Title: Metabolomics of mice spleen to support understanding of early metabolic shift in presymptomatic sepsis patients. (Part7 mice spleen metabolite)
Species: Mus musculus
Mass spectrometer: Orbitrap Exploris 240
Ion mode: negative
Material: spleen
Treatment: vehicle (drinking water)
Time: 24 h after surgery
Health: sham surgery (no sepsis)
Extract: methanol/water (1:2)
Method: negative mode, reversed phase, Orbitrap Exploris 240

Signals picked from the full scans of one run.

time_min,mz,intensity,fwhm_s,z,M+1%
3.55,272.010,9.5e4,4,-,-
3.55,102.934,7.9e4,11,-,-
3.55,261.981,6.8e4,4,-,-
3.55,275.018,5.5e4,4,-,-
3.55,129.103,5.4e4,5,-,-
3.56,273.018,6.8e4,5,-,-
3.58,132.868,2.9e5,12,-,-
3.58,134.865,2.3e5,9,-,-
3.60,498.785,5.3e4,72,-,-
3.61,163.941,2.3e5,121,-,-
3.61,323.029,1.1e5,7,-,-
3.63,133.907,1.1e5,99,-,-
3.64,116.929,3.6e5,12,-,-
3.64,144.923,2.1e5,3,1,9
3.64,85.947,1.6e5,3,-,-
3.64,119.908,1.4e5,3,-,-
3.64,101.934,8.3e4,3,-,-
3.64,99.926,7.5e4,3,-,-
3.64,134.895,6.7e4,3,-,-
3.64,115.921,6.6e4,3,-,-
3.64,130.936,5.8e4,4,-,-
3.64,163.897,5.6e4,4,-,-
3.65,453.786,6.1e4,69,-,-
3.66,496.790,5.2e4,79,-,-
3.68,199.899,2.0e5,80,-,-
3.69,129.867,1.7e5,27,-,-
3.69,242.887,6.8e4,27,-,-
3.70,187.874,2.1e5,27,-,-
3.70,189.871,1.4e5,27,-,-
3.70,143.884,9.6e4,27,-,-
3.70,265.890,9.3e4,27,-,-
3.70,252.916,8.5e4,27,-,-
3.70,122.894,5.5e4,48,-,-
3.70,157.863,5.4e4,8,-,-
3.72,116.928,2.5e5,6,-,-
3.72,153.913,1.7e5,79,-,-
3.72,238.875,1.4e5,27,-,-
3.72,293.885,1.1e5,27,-,-
3.72,123.878,1.1e5,27,-,-
3.72,283.856,7.5e4,26,-,-
3.72,102.934,7.2e4,15,-,-
3.72,145.881,6.4e4,25,-,-
3.78,389.053,5.2e4,5,-,-
3.79,165.005,3.2e5,3,-,-
3.80,89.024,2.9e5,8,-,-
3.83,264.981,3.4e5,5,-,-
3.83,276.019,2.9e5,4,1,8
3.83,162.839,2.0e5,6,-,-
3.83,350.070,1.8e5,4,-,-
3.83,389.003,1.1e5,5,1,14
3.83,284.025,1.1e5,4,-,-
3.83,332.968,8.1e4,6,-,-
3.83,256.948,7.9e4,6,-,-
3.83,255.961,6.1e4,3,-,-
3.83,290.929,5.8e4,6,-,-
3.83,164.836,5.7e4,9,-,-
3.83,392.945,5.3e4,6,-,-
3.84,406.104,3.9e5,4,1,19
3.84,231.020,3.3e5,4,-,-
3.84,474.092,2.7e5,4,1,18
3.84,342.997,2.6e5,5,-,-
3.84,316.109,2.2e5,4,-,-
3.84,428.086,2.1e5,4,1,19
3.84,160.842,2.0e5,6,-,-
3.84,433.948,1.9e5,5,1,25
3.84,265.989,1.4e5,4,-,-
3.84,254.952,1.3e5,6,-,-
3.84,321.015,1.3e5,4,-,-
3.84,266.978,1.2e5,4,-,-
3.84,220.991,1.2e5,4,-,-
3.84,596.882,1.2e5,6,1,38
3.84,126.881,1.2e5,5,-,-
3.84,491.194,1.0e5,3,-,-
3.84,273.014,1.0e5,4,-,-
3.84,445.188,9.5e4,3,-,-
3.84,358.103,8.8e4,4,-,-
3.84,287.987,7.4e4,5,-,-
3.84,213.918,6.7e4,7,-,-
3.84,421.948,6.5e4,4,-,-
3.84,681.971,5.2e4,4,1,50
3.85,292.926,5.4e4,6,-,-
3.89,129.936,4.1e5,7,-,-
3.89,144.923,1.5e5,9,-,-
3.89,119.908,1.2e5,6,-,-
3.89,101.934,6.0e4,4,-,-
3.89,99.926,5.5e4,4,-,-
3.89,163.897,5.1e4,4,-,-
3.90,68.996,3.8e5,3,-,-
3.90,226.900,7.6e4,18,-,-
3.91,210.879,6.2e4,9,-,-
3.93,116.929,2.6e5,3,-,-
3.93,257.819,5.5e4,10,-,-
3.93,228.846,5.2e4,10,-,-
3.94,219.863,1.9e5,9,-,-
3.94,187.874,1.8e5,10,-,-
3.94,209.834,1.8e5,9,-,-
3.94,163.847,1.8e5,10,-,-
3.94,223.902,1.4e5,12,-,-
3.94,189.871,1.2e5,10,-,-
3.94,213.873,1.1e5,9,-,-
3.94,123.878,9.9e4,10,-,-
3.94,275.919,9.9e4,10,-,-
3.94,265.890,9.3e4,9,-,-
3.94,252.916,7.9e4,9,-,-
3.94,242.887,7.6e4,9,-,-
3.94,283.856,6.3e4,8,-,-
3.94,145.881,6.2e4,8,1,11
3.94,165.844,6.0e4,9,-,-
3.95,161.850,1.9e5,10,-,-
3.95,123.902,1.8e5,44,-,-
3.95,238.875,1.2e5,10,-,-
3.95,293.885,1.1e5,9,-,-
3.95,303.913,9.3e4,10,-,-
3.95,143.884,8.1e4,9,-,-
3.95,102.934,7.8e4,54,-,-
3.95,352.853,6.8e4,10,-,-
3.99,179.936,1.6e5,121,-,-
4.01,294.110,1.2e5,6,1,21
4.02,380.224,3.5e5,4,1,14
4.02,275.044,2.5e5,4,-,-
4.02,426.230,2.2e5,4,1,17
4.02,286.081,2.0e5,5,-,-
4.02,353.060,1.7e5,5,1,15
4.02,332.031,1.5e5,5,1,13
4.02,331.078,1.5e5,4,1,13
4.02,444.011,1.4e5,4,1,22
4.02,241.083,1.4e5,4,-,-
4.02,494.217,1.2e5,4,-,-
4.02,399.065,1.1e5,5,-,-
4.02,189.040,1.0e5,4,-,-
4.02,606.945,1.0e5,6,1,29
4.02,427.183,9.5e4,4,-,-
4.02,276.052,9.2e4,4,-,-
4.02,277.041,8.6e4,4,-,-
4.02,283.077,8.1e4,4,-,-
4.02,231.054,6.3e4,4,-,-
4.02,336.235,5.6e4,3,-,-
4.04,284.066,1.3e5,4,-,-
4.04,322.003,1.1e5,5,-,-
4.04,265.015,1.1e5,5,-,-
4.04,379.218,9.0e4,4,-,-
4.04,311.974,7.8e4,5,-,-
4.04,343.031,6.4e4,5,-,-
4.04,294.088,5.9e4,5,-,-
4.04,267.012,5.9e4,4,-,-
4.04,313.971,5.2e4,5,-,-
4.06,132.868,3.5e5,12,-,-
4.06,134.865,2.5e5,12,-,-
4.06,170.871,1.1e5,19,-,-
4.06,136.863,1.0e5,12,-,-
4.06,172.868,7.7e4,20,-,-
4.06,187.861,5.6e4,10,-,-
4.08,155.874,1.6e5,12,-,-
4.08,326.830,5.4e4,12,-,-
4.10,182.897,5.1e4,16,-,-
4.11,116.928,2.3e5,4,-,-
4.11,656.715,9.3e4,5,1,30
4.12,463.793,5.1e4,4,1,28
4.13,101.941,1.8e5,133,-,-
4.13,162.893,6.0e4,117,-,-
4.14,342.997,2.8e5,3,-,-
4.14,116.929,2.3e5,14,-,-
4.14,143.935,1.9e5,54,-,-
4.14,389.003,1.7e5,3,-,-
4.14,596.882,1.5e5,3,1,25
4.14,254.952,1.2e5,9,-,-
4.14,158.908,1.0e5,4,-,-
4.14,256.949,8.8e4,7,-,-
4.14,213.918,8.1e4,3,-,-
4.14,332.969,7.8e4,3,-,-
4.14,292.000,7.2e4,3,-,-
4.14,292.926,6.7e4,3,-,-
4.14,146.931,6.6e4,38,-,-
4.14,290.929,5.4e4,10,-,-
4.16,264.981,3.6e5,7,-,-
4.16,89.024,3.6e5,17,-,-
4.16,321.015,2.7e5,7,-,-
4.16,273.015,1.3e5,7,-,-
4.16,166.051,1.2e5,5,-,-
4.16,287.987,9.4e4,3,-,-
4.16,370.161,8.1e4,3,-,-
4.16,392.945,7.2e4,8,-,-
4.17,377.089,1.1e5,6,-,-
4.18,220.991,3.2e5,6,-,-
4.18,404.109,1.9e5,5,1,20
4.18,103.920,1.3e5,7,-,-
4.18,213.010,8.9e4,5,-,-
4.18,396.076,7.2e4,6,-,-
4.18,230.012,6.5e4,5,1,24
4.18,282.030,5.5e4,5,-,-
4.18,343.210,5.5e4,5,-,-
4.19,358.104,4.3e5,5,1,13
4.19,284.026,4.2e5,5,1,10
4.19,852.300,3.1e5,4,1,42
4.19,377.151,2.7e5,5,1,20
4.19,559.181,2.2e5,5,1,23
4.19,519.038,1.7e5,4,1,36
4.19,363.107,1.6e5,5,1,11
4.19,255.960,1.5e5,5,-,-
4.19,481.165,1.5e5,4,1,26
